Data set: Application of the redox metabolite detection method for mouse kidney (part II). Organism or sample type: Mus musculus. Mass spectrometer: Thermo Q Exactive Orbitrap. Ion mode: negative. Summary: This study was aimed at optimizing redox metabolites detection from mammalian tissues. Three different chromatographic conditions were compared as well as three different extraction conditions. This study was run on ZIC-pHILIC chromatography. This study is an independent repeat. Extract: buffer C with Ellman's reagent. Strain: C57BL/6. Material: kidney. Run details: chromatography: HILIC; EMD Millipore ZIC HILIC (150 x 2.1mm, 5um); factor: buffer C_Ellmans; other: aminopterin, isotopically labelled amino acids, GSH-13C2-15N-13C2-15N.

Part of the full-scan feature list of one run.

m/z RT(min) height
250.093 9.92 1.8e5
487.110 9.92 8.9e4
290.099 9.92 6.0e5
248.984 9.92 2.7e5
675.072 9.92 1.9e5
379.966 9.92 1.1e5
526.086 9.92 1.0e5
362.050 9.92 7.7e4
326.026 9.95 3.2e5
203.050 9.95 1.9e5
579.963 9.95 1.7e5
448.028 9.95 1.6e5
326.111 9.95 9.0e4
388.066 9.95 8.9e4
609.086 9.95 8.1e4
341.009 9.95 7.6e4
618.049 9.95 7.3e4
185.082 9.95 7.1e4
426.955 9.97 7.0e5
300.049 9.97 6.2e5
192.988 9.97 6.2e5
365.002 9.97 2.2e5
371.020 9.97 1.8e5
402.987 9.97 1.5e5
117.929 9.97 1.4e5
374.086 9.97 1.2e5
385.016 9.97 1.1e5
274.980 9.97 1.0e5
483.996 9.97 1.0e5
335.976 9.97 9.9e4
445.052 9.97 9.8e4
260.023 9.97 8.5e4
537.016 9.97 7.5e4
287.923 9.97 7.1e4
401.026 9.99 3.6e5
421.039 9.99 2.0e5
598.036 9.99 1.5e5
431.077 9.99 1.4e5
95.980 10.00 3.9e5
176.056 10.00 3.2e5
319.044 10.00 1.4e5
580.956 10.00 1.3e5
117.015 10.00 1.3e5
439.050 10.00 1.2e5
475.066 10.00 1.1e5
404.990 10.00 1.1e5
253.217 10.00 1.0e5
620.021 10.00 9.6e4
274.002 10.00 8.4e4
122.025 10.00 7.5e4
268.937 10.00 7.2e4
103.040 10.00 7.1e4
114.935 10.00 7.1e4
257.981 10.02 8.7e5
427.054 10.02 6.6e5
318.096 10.02 6.2e5
662.104 10.02 4.3e5
316.991 10.02 3.9e5
374.042 10.02 1.6e5
540.054 10.02 1.5e5
447.991 10.02 1.3e5
365.054 10.02 1.3e5
295.885 10.02 1.2e5
248.077 10.02 1.1e5
405.045 10.02 1.1e5
331.048 10.02 8.0e4
355.052 10.02 7.1e4
273.038 10.03 7.5e5
578.960 10.03 7.0e5
211.001 10.03 5.3e5
408.047 10.03 4.1e5
466.003 10.03 3.5e5
495.042 10.03 2.6e5
216.135 10.03 2.3e5
410.047 10.03 2.3e5
290.968 10.03 2.0e5
194.906 10.03 1.9e5
308.956 10.03 1.8e5
334.126 10.03 1.7e5
446.119 10.03 1.2e5
381.032 10.03 1.0e5
273.942 10.03 9.3e4
485.058 10.03 9.1e4
465.969 10.03 9.0e4
292.013 10.03 8.9e4
325.184 10.03 8.7e4
341.026 10.03 8.4e4
166.044 10.03 7.7e4
447.959 10.03 7.6e4
227.071 10.03 7.2e4
220.028 10.03 7.1e4
245.971 10.05 6.7e5
290.945 10.05 6.3e5
228.945 10.05 5.9e5
90.971 10.07 4.4e5
337.056 10.07 4.0e5
368.009 10.07 2.8e5
504.010 10.07 2.5e5
448.005 10.07 1.7e5
230.022 10.07 1.5e5
